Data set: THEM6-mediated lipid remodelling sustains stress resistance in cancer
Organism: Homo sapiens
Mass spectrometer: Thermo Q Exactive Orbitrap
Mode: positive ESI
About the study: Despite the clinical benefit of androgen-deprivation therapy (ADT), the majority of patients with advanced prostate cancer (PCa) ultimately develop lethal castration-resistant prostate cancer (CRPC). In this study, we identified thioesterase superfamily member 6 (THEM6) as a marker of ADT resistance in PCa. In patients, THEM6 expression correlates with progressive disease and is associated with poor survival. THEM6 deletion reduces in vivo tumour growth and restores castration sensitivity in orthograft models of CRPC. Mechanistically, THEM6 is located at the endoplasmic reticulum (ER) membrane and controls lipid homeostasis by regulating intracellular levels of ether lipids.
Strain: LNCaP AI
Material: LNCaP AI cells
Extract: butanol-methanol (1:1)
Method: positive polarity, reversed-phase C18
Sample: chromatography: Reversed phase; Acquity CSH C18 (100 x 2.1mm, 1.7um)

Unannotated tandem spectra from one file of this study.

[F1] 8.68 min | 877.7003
184.073|10000; 760.582|1223; 88.112|422; 714.556|313; 717.598|309; 738.552|291; 552.694|276; 82.906|208

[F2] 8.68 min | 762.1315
184.073|10000; 185.077|1644; 186.078|252; 86.096|220

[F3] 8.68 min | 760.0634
184.073|10000; 86.096|218

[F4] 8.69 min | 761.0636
184.073|10000; 185.077|364; 86.096|234

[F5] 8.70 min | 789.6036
605.551|10000; 184.073|5342; 185.077|1520; 186.078|1083; 265.254|505; 95.086|478; 97.102|431; 109.101|395; 352.285|359; 81.070|317; 83.086|282; 71.086|259; 123.117|245; 111.117|243; 57.070|238; 86.096|229

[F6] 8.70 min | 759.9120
184.073|10000; 86.097|268

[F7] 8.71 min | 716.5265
575.506|10000; 184.073|3484; 114.084|1224; 529.031|1180; 190.897|970; 68.086|929; 534.474|924; 696.649|916; 271.291|858; 78.092|720

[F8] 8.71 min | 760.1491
184.073|10000

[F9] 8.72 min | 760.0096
184.073|10000; 86.097|216

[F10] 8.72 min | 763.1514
184.073|10000; 185.077|2698; 186.078|1362; 86.096|240

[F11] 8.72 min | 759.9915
184.073|10000; 86.096|225

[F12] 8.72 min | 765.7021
184.073|10000; 186.078|7651; 185.077|4824; 187.081|2615; 188.083|555; 668.472|348; 390.700|284; 168.073|272; 86.096|269; 385.266|266; 89.010|255; 76.942|240

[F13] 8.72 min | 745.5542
184.073|10000; 185.077|1268; 604.531|937; 86.097|238; 314.279|235

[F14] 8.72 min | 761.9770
184.073|10000; 185.077|1522; 86.096|204

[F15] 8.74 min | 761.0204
184.073|10000; 86.096|208

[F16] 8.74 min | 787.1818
184.073|10000; 185.077|514; 86.096|218

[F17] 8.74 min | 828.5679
643.568|10000; 498.454|985; 329.956|897; 167.095|875; 366.898|855; 164.809|826; 161.068|822; 333.931|789

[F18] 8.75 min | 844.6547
184.073|10000; 786.601|936

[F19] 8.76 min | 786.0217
184.073|10000; 86.096|208

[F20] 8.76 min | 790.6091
605.550|10000; 184.073|2291; 185.077|1046; 186.078|995; 265.253|531; 95.086|511; 606.554|460; 97.101|458; 81.070|370; 83.086|352; 267.268|349; 71.086|339; 352.285|321; 57.070|302; 109.101|290; 111.117|238; 339.289|237; 123.117|223; 85.101|215; 341.305|211; 187.082|208; 69.070|201

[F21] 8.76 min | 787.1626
184.073|10000; 185.077|508; 86.096|242

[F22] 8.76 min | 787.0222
184.073|10000; 185.077|365; 86.096|202

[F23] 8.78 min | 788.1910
184.073|10000; 185.077|1624; 86.096|249; 186.078|248

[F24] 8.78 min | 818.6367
184.073|10000; 677.551|2113; 633.574|1403; 760.587|1101; 81.070|277; 632.570|251

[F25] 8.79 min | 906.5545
808.586|10000; 625.517|8564; 749.513|7222; 146.982|4651; 603.536|1412; 86.096|1166; 635.884|991; 667.371|978; 662.215|898; 226.163|892; 470.966|889; 479.312|871; 316.163|773; 210.218|753; 75.881|680

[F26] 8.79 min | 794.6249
184.073|10000; 653.549|3137; 794.617|246; 605.550|230; 654.551|218; 81.070|216

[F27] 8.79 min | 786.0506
184.073|10000

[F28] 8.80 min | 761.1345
184.073|10000; 185.077|405; 86.096|217

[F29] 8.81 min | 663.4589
495.266|10000; 551.328|8481; 607.390|5073; 439.202|1597; 663.452|776; 420.944|472; 425.792|447; 425.452|420; 578.439|419; 94.092|381; 197.805|377

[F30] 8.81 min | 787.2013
184.073|10000; 185.077|505; 86.096|212
